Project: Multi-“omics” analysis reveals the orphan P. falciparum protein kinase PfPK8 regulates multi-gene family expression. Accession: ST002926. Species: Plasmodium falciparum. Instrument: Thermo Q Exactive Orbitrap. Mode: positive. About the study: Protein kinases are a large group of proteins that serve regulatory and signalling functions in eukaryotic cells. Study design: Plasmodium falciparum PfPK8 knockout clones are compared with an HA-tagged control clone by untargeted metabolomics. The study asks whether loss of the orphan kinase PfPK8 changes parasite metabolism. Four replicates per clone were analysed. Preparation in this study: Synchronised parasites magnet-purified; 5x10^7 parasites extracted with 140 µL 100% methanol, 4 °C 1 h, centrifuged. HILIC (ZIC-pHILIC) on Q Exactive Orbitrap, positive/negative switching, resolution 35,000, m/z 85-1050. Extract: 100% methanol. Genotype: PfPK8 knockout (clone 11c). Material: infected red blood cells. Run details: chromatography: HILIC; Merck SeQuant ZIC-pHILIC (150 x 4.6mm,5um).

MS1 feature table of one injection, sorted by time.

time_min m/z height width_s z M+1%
9.73 582.298 3.8e5 14 - -
9.73 245.150 3.7e5 10 - -
9.73 223.096 3.6e5 4 - -
9.73 190.107 3.4e5 8 - -
9.73 1191.997 3.3e5 10 - -
9.73 387.189 1.7e5 5 - -
9.73 105.933 1.7e5 29 - -
9.74 152.037 5.4e5 26 - -
9.74 348.257 5.2e5 9 - -
9.74 239.167 3.7e5 6 - -
9.74 244.154 3.4e5 10 - -
9.74 299.220 3.0e5 7 - -
9.76 953.902 8.7e5 27 1 69
9.76 451.197 3.2e5 7 - -
9.76 331.757 2.8e5 7 - -
9.79 239.014 8.6e5 9 - -
9.79 300.204 4.2e5 10 - -
9.79 340.238 2.8e5 14 - -
9.79 218.139 2.2e5 14 - -
9.81 319.140 4.0e5 17 - -
9.81 312.265 3.9e5 38 - -
9.81 477.093 3.7e5 13 - -
9.81 171.101 3.7e5 10 - -
9.82 239.002 7.0e5 10 - -
9.82 1192.496 5.4e5 18 - -
9.82 212.085 2.1e5 25 - -
9.82 440.251 1.5e5 24 - -
9.84 1073.953 5.3e5 8 - -
9.84 478.280 2.5e5 7 - -
9.84 242.115 2.2e5 7 - -
9.84 227.677 1.7e5 26 - -
9.84 477.477 1.6e5 9 - -
9.85 239.159 6.6e5 19 - -
9.85 557.239 1.7e5 8 - -
9.85 212.103 1.1e5 7 - -
9.87 198.148 3.9e5 4 - -
9.87 441.343 2.0e5 7 - -
9.89 115.075 1.4e5 9 - -
9.90 249.108 3.8e5 6 - -
9.90 1074.454 1.3e5 6 - -
9.93 341.764 7.0e5 16 - -
9.93 923.399 4.7e5 8 - -
9.93 88.076 4.6e5 10 - -
9.93 279.159 4.1e5 14 - -
9.93 284.222 1.9e5 17 - -
9.95 400.218 1.8e5 9 - -
9.97 239.012 1.0e6 5 - -
9.97 374.236 8.5e5 42 - -
9.97 212.121 7.4e5 7 - -
9.97 412.797 5.2e5 8 - -
9.97 179.106 4.7e5 11 - -
9.97 144.138 4.3e5 8 - -
9.97 300.204 4.2e5 4 - -
9.97 384.188 1.2e5 10 - -
9.98 357.283 4.8e5 6 - -
9.98 978.383 4.2e5 8 - -
9.98 399.188 3.9e5 15 - -
9.98 131.118 3.8e5 7 - -
9.98 171.102 2.5e5 6 - -
9.98 231.097 2.4e5 9 - -
9.98 734.568 1.8e5 13 - -
9.98 232.154 1.7e5 18 - -
10.00 245.150 2.5e5 13 - -
10.00 814.687 2.2e5 30 - -
10.01 501.184 3.7e5 9 - -
10.01 451.197 3.7e5 10 - -
10.03 213.099 8.2e5 40 - -
10.03 804.850 7.6e5 8 2 71
10.03 657.297 5.5e5 10 - -
10.03 241.154 4.6e5 12 - -
10.03 893.393 3.9e5 6 - -
10.03 161.096 3.5e5 5 - -
10.03 686.301 3.2e5 11 - -
10.03 516.163 3.2e5 13 - -
10.03 607.239 3.0e5 16 - -
10.03 100.112 2.2e5 27 - -
10.03 172.169 1.9e5 15 - -
10.03 194.118 1.5e5 5 - -
10.04 200.097 8.3e5 8 - -
10.04 790.627 4.1e5 6 - -
10.04 991.357 3.1e5 8 - -
10.04 566.250 2.9e5 6 - -
10.04 131.053 2.9e5 13 - -
10.04 177.091 2.9e5 39 - -
10.04 101.071 1.6e5 10 - -
10.04 104.107 1.4e5 9 - -
10.04 381.178 1.4e5 6 - -
10.06 230.140 2.7e5 14 - -
10.06 262.091 2.4e5 21 - -
10.07 239.058 9.5e5 16 - -
10.07 217.108 3.0e5 36 - -
10.07 116.071 1.5e5 8 - -
10.09 804.349 8.6e5 14 - -
10.09 923.898 4.8e5 9 - -
10.09 329.182 3.2e5 15 - -
10.11 137.054 5.7e5 10 - -
10.11 123.055 1.6e5 13 - -
10.12 685.299 6.6e5 18 - -
10.12 277.230 5.8e5 16 - -
10.14 273.084 7.1e5 8 - -
